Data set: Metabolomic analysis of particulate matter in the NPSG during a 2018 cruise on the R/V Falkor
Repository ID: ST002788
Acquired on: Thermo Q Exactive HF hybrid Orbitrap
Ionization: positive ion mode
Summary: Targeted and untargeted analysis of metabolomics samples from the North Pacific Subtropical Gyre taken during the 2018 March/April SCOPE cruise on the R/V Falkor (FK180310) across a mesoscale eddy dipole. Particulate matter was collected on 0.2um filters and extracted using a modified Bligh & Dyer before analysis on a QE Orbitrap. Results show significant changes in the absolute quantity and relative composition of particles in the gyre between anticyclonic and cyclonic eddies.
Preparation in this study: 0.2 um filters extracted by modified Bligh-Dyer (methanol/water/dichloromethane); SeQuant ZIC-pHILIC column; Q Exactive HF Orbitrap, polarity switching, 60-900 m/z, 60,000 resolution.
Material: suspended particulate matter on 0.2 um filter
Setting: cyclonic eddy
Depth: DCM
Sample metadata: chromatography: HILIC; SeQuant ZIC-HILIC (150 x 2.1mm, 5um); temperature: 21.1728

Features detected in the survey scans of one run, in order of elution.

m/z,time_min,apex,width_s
99.045,11.06,3.0e5,202
125.096,11.06,2.1e5,474
248.149,11.06,2.0e5,200
262.165,11.06,1.9e5,198
167.107,11.06,1.8e5,475
292.175,11.06,1.8e5,194
151.112,11.06,1.2e5,206
184.170,11.06,1.2e5,186
264.144,11.06,1.1e5,200
197.154,11.06,7.8e4,208
420.259,11.06,7.8e4,192
245.139,11.06,7.7e4,84
242.139,11.06,7.2e4,160
173.081,11.06,6.5e4,123
394.244,11.06,6.5e4,120
191.107,11.06,5.7e4,94
175.083,11.06,4.9e4,10
300.181,11.06,4.9e4,13
154.005,11.06,4.7e4,18
203.091,11.06,4.4e4,5
94.546,11.08,3.3e5,10
217.107,11.08,9.6e4,204
301.165,11.08,8.0e4,200
272.149,11.08,6.1e4,120
115.557,11.08,5.5e4,41
167.143,11.08,5.2e4,25
391.284,11.08,4.9e4,20
439.995,11.08,4.9e4,31
120.973,11.09,2.3e5,5
434.239,11.09,4.6e4,7
165.064,11.11,1.5e5,63
332.170,11.11,6.0e4,142
273.170,11.11,4.5e4,31
87.056,11.12,5.2e4,22
84.056,11.12,5.1e4,24
438.998,11.15,5.3e4,5
183.078,11.15,5.1e4,10
232.118,11.15,4.7e4,14
134.045,11.17,1.2e5,14
91.030,11.17,6.8e4,206
233.981,11.18,9.3e4,188
107.050,11.18,4.6e4,14
139.112,11.20,1.8e5,453
276.181,11.20,1.1e5,194
311.185,11.20,6.9e4,211
88.040,11.20,5.8e4,18
183.113,11.20,4.7e4,5
188.092,11.20,4.3e4,7
185.117,11.21,1.2e5,198
137.096,11.23,3.5e5,208
198.040,11.23,3.2e5,27
177.127,11.23,8.9e4,309
450.270,11.23,5.8e4,38
207.138,11.23,5.2e4,24
272.186,11.23,5.1e4,51
122.105,11.23,5.0e4,7
271.190,11.23,4.6e4,13
240.123,11.23,4.3e4,9
94.546,11.24,3.2e5,15
91.055,11.26,2.5e5,477
151.087,11.26,1.1e5,250
207.102,11.27,5.9e4,12
152.036,11.29,8.5e4,191
163.112,11.29,7.9e4,179
287.149,11.29,6.1e4,99
397.972,11.30,4.6e4,16
410.239,11.30,4.5e4,5
140.004,11.32,2.6e5,190
346.223,11.32,8.3e4,197
95.050,11.32,8.3e4,8
438.998,11.32,5.7e4,7
139.087,11.32,4.4e4,15
360.238,11.33,5.7e4,43
337.205,11.33,5.4e4,30
153.102,11.33,5.2e4,15
120.973,11.35,3.6e5,4
221.023,11.35,1.9e5,78
267.977,11.35,7.6e4,13
104.107,11.35,4.7e4,19
318.155,11.35,4.2e4,10
226.108,11.36,5.4e4,33
273.170,11.36,4.7e4,34
240.123,11.36,4.6e4,6
182.078,11.38,3.3e5,194
184.073,11.38,2.2e5,28
274.165,11.38,1.3e5,208
153.033,11.38,9.6e4,195
418.244,11.38,5.9e4,111
261.134,11.38,5.8e4,129
153.127,11.38,5.6e4,111
396.037,11.38,4.8e4,19
84.081,11.38,4.6e4,13
94.546,11.39,3.2e5,24
237.987,11.39,2.0e5,188
272.970,11.39,1.9e5,6
219.989,11.39,1.5e5,5
186.113,11.39,1.1e5,363
300.181,11.39,5.3e4,12
259.118,11.39,4.9e4,28
331.175,11.39,4.6e4,12
207.138,11.39,4.3e4,9
354.940,11.41,6.0e4,11
259.008,11.41,4.5e4,7
286.165,11.41,4.5e4,34
251.164,11.41,4.3e4,13
232.191,11.41,4.2e4,8
212.986,11.42,7.7e4,190
169.046,11.42,4.8e4,6
101.985,11.44,6.8e4,191
225.149,11.44,5.4e4,111
184.057,11.44,4.6e4,10
113.060,11.45,3.0e5,197
170.118,11.45,1.9e5,204
239.164,11.45,8.4e4,49
129.091,11.45,8.3e4,202
236.113,11.45,5.2e4,11
126.092,11.45,4.7e4,10
160.013,11.45,4.6e4,14
167.143,11.45,4.5e4,4
276.144,11.47,1.7e5,198
390.249,11.47,6.0e4,34
414.981,11.47,4.9e4,18
376.233,11.48,1.2e5,195
133.101,11.48,7.9e4,216
241.155,11.48,7.4e4,190
221.117,11.50,5.1e4,15
149.060,11.50,4.9e4,53
422.239,11.50,4.4e4,14
408.259,11.50,4.4e4,10
184.105,11.51,5.0e4,29
119.069,11.51,4.3e4,6
352.197,11.54,7.2e4,190
224.128,11.54,6.9e4,208
280.176,11.54,6.4e4,73
335.189,11.54,5.7e4,111
285.133,11.54,5.6e4,17
294.155,11.54,5.2e4,26
223.097,11.54,4.9e4,15
140.107,11.54,4.8e4,17
378.249,11.54,4.4e4,11
243.207,11.54,4.4e4,14
132.102,11.56,2.7e5,600
140.021,11.56,2.4e5,194
101.060,11.56,2.1e5,202
126.041,11.56,2.1e5,195
142.054,11.56,1.9e5,194
149.023,11.56,1.8e5,205
320.207,11.56,1.7e5,195
188.128,11.56,1.5e5,219
227.082,11.56,1.5e5,10
187.144,11.56,1.0e5,26
90.092,11.56,9.1e4,575
241.107,11.56,7.9e4,209
135.117,11.56,7.8e4,203
196.097,11.56,6.6e4,194
209.154,11.56,6.3e4,170
179.143,11.56,5.8e4,181
304.212,11.56,4.9e4,30
127.112,11.56,4.6e4,20
308.207,11.56,4.4e4,14
304.176,11.57,1.7e5,206
187.097,11.57,1.0e5,208
255.123,11.57,1.0e5,266
382.244,11.57,8.1e4,86
172.097,11.57,7.6e4,140
183.036,11.57,7.4e4,5
149.133,11.57,6.3e4,160
231.123,11.57,5.9e4,135
175.112,11.57,5.7e4,111
112.051,11.57,5.5e4,67
198.113,11.57,5.5e4,7
207.138,11.57,5.3e4,7
330.191,11.57,5.2e4,9
184.057,11.57,4.9e4,10
327.180,11.57,4.8e4,34
410.239,11.57,4.4e4,12
228.131,11.57,4.3e4,5
94.547,11.59,3.2e5,16
163.076,11.59,7.5e4,202
328.978,11.59,7.4e4,189
116.119,11.59,5.9e4,82
223.057,11.59,5.0e4,14
96.081,11.60,9.2e4,361
95.546,11.62,6.0e4,12
151.148,11.63,6.4e4,194
84.056,11.63,5.5e4,16
214.144,11.66,7.4e4,196
154.005,11.66,4.9e4,22
148.097,11.66,4.9e4,8
224.037,11.66,4.8e4,14
149.117,11.66,4.6e4,37
119.069,11.66,4.4e4,18
448.254,11.66,4.2e4,29
331.175,11.68,4.4e4,12
165.114,11.70,6.4e4,137
227.212,11.70,5.9e4,77
167.143,11.70,5.1e4,64
254.999,11.70,4.3e4,8
173.031,11.71,7.0e4,12
390.212,11.71,5.2e4,81
414.981,11.71,5.1e4,7
346.186,11.71,4.9e4,15
165.064,11.73,1.5e5,36
172.116,11.73,5.2e4,34
396.037,11.73,4.6e4,21
290.269,11.73,4.6e4,10
300.181,11.73,4.3e4,13
336.202,11.74,2.8e5,195
198.149,11.74,6.1e4,123
112.084,11.74,6.0e4,167
207.102,11.74,5.1e4,24
117.103,11.74,4.8e4,32
360.238,11.74,4.5e4,7
439.995,11.74,4.5e4,9
126.035,11.74,4.3e4,6
219.989,11.74,4.3e4,4
94.547,11.76,3.3e5,14
107.086,11.76,1.5e5,413
378.212,11.76,1.4e5,198
308.171,11.76,1.2e5,194
167.071,11.76,6.1e4,24
225.123,11.76,5.1e4,32
378.249,11.76,4.5e4,5
271.190,11.76,4.5e4,5
87.045,11.76,4.3e4,5
364.233,11.77,1.4e5,169
318.155,11.77,5.9e4,30
171.959,11.79,8.0e4,135
183.036,11.79,5.5e4,10
313.165,11.79,4.7e4,31
94.546,11.80,3.2e5,13
95.049,11.80,6.7e4,12
106.066,11.80,5.6e4,69
141.014,11.82,4.8e4,11
222.058,11.83,1.2e5,191
83.050,11.83,5.4e4,71
410.239,11.83,4.9e4,15
127.112,11.83,4.7e4,25
279.002,11.83,4.3e4,14
223.057,11.83,4.3e4,6
272.149,11.85,7.2e4,30
183.113,11.85,5.1e4,18
230.175,11.85,4.5e4,5
202.108,11.86,4.6e4,5
325.202,11.88,5.5e4,65
368.228,11.88,5.2e4,16
212.212,11.88,4.2e4,8
95.050,11.89,7.4e4,16
302.160,11.91,1.0e5,196
153.102,11.91,5.0e4,52
295.191,11.91,4.3e4,12
147.117,11.92,7.4e4,194
376.197,11.92,5.0e4,20
378.249,11.92,4.5e4,9
391.284,11.95,6.8e4,43
438.998,11.95,5.5e4,20
207.138,11.95,5.2e4,52
346.186,11.95,4.5e4,9
450.270,11.95,4.2e4,21
264.181,11.97,4.7e4,11
183.078,11.97,4.6e4,22
205.122,11.97,4.4e4,7
218.103,11.97,4.2e4,5
422.238,11.97,4.2e4,31
87.045,11.97,4.2e4,10
103.087,11.98,5.5e4,21
184.105,11.98,4.3e4,44
184.097,11.98,4.2e4,11
259.118,12.00,6.1e4,23
90.056,12.00,5.8e4,14
278.212,12.00,5.1e4,11
354.940,12.00,5.1e4,5
338.217,12.01,5.9e4,44
83.086,12.01,4.8e4,18
84.056,12.03,5.9e4,8
414.981,12.03,5.1e4,13
267.977,12.03,4.8e4,20
95.546,12.09,4.2e4,13
101.026,12.10,9.7e4,78
173.992,12.10,8.2e4,228
199.133,12.10,7.0e4,141
184.057,12.10,4.4e4,21
99.081,12.12,1.4e5,199
202.108,12.12,5.3e4,49
94.546,12.13,3.3e5,20
332.207,12.13,9.7e4,198
253.180,12.15,5.6e4,108
304.212,12.15,5.2e4,64
84.012,12.16,2.1e5,193
207.073,12.16,8.7e4,192
269.175,12.16,7.3e4,155
285.030,12.16,7.1e4,86
368.228,12.16,5.0e4,44
207.102,12.18,5.8e4,14
325.202,12.18,5.2e4,55
254.999,12.18,5.0e4,19
390.249,12.18,4.9e4,48
344.207,12.18,4.7e4,6
183.113,12.18,4.3e4,19
191.107,12.19,5.3e4,23
225.123,12.19,5.1e4,19
126.092,12.19,4.4e4,13
251.164,12.21,4.7e4,31
221.117,12.21,4.6e4,32
336.326,12.21,4.6e4,15
160.013,12.21,4.2e4,38
95.050,12.22,8.1e4,10
170.089,12.22,7.6e4,207
318.155,12.22,6.4e4,16
175.112,12.22,5.9e4,56
186.160,12.22,5.4e4,52
130.050,12.22,4.6e4,8
313.164,12.22,4.4e4,15
366.212,12.24,6.7e4,109
287.149,12.24,5.6e4,55
173.117,12.24,5.1e4,21
315.180,12.25,6.0e4,63
117.103,12.25,4.9e4,14
84.056,12.25,4.7e4,18
139.087,12.25,4.6e4,13
360.238,12.27,5.6e4,27
438.998,12.27,4.9e4,15
95.050,12.28,6.7e4,7
295.191,12.28,5.0e4,31
272.186,12.28,5.0e4,47
183.036,12.30,7.5e4,24
152.082,12.30,5.2e4,93
226.108,12.30,4.9e4,30
354.939,12.30,4.8e4,6
414.981,12.30,4.6e4,15
141.014,12.30,4.4e4,8
85.077,12.31,4.9e4,10
154.005,12.31,4.7e4,33
126.092,12.31,4.5e4,5
169.046,12.31,4.5e4,36
267.977,12.31,4.4e4,13
346.186,12.31,4.4e4,16
118.035,12.33,9.0e4,193
107.050,12.33,4.2e4,16
239.985,12.34,9.0e4,187
119.069,12.36,4.5e4,10
87.045,12.37,4.3e4,5
300.181,12.39,4.2e4,15
94.546,12.40,3.3e5,25
95.050,12.40,8.1e4,7
253.965,12.40,7.1e4,113
220.118,12.40,5.3e4,34
137.060,12.40,4.9e4,27
271.190,12.40,4.3e4,22
182.024,12.42,1.4e5,140
143.067,12.42,7.3e4,82
313.144,12.42,5.9e4,133
275.149,12.42,5.2e4,14
184.057,12.42,4.9e4,43
233.915,12.43,1.3e5,398
100.113,12.43,1.0e5,132
84.045,12.43,4.5e4,13
225.123,12.45,4.4e4,6
289.164,12.45,4.4e4,4
98.097,12.45,4.4e4,22
255.159,12.46,1.1e5,411
391.284,12.46,6.3e4,35
149.060,12.46,5.7e4,66
272.149,12.46,5.4e4,12
115.557,12.46,5.1e4,62
337.205,12.46,4.6e4,46
327.180,12.46,4.5e4,14
181.048,12.48,8.0e4,190
172.133,12.48,7.1e4,159
286.165,12.48,5.5e4,19
402.249,12.48,4.4e4,7
414.981,12.48,4.4e4,6
149.117,12.51,5.5e4,12
251.164,12.51,5.3e4,7
154.005,12.51,4.3e4,31
434.238,12.51,4.3e4,5
95.049,12.54,7.9e4,39
226.144,12.54,4.7e4,15
84.081,12.54,4.4e4,39
246.170,12.56,1.3e5,200
222.149,12.56,5.1e4,24
272.970,12.57,2.6e5,4
219.989,12.57,1.7e5,4
185.154,12.57,5.9e4,167
139.087,12.57,4.6e4,12
63.064,12.59,1.8e5,90
318.155,12.59,4.4e4,20
173.081,12.59,4.2e4,8
153.102,12.60,4.6e4,21
337.205,12.62,4.9e4,13
408.259,12.63,4.5e4,7
422.238,12.63,4.3e4,13
244.191,12.66,5.8e4,112
360.238,12.66,5.7e4,32
267.977,12.66,5.7e4,22
172.116,12.66,4.5e4,33
332.170,12.66,4.2e4,8
96.958,12.69,2.8e5,4
130.098,12.69,1.5e5,6
195.975,12.69,1.3e5,62
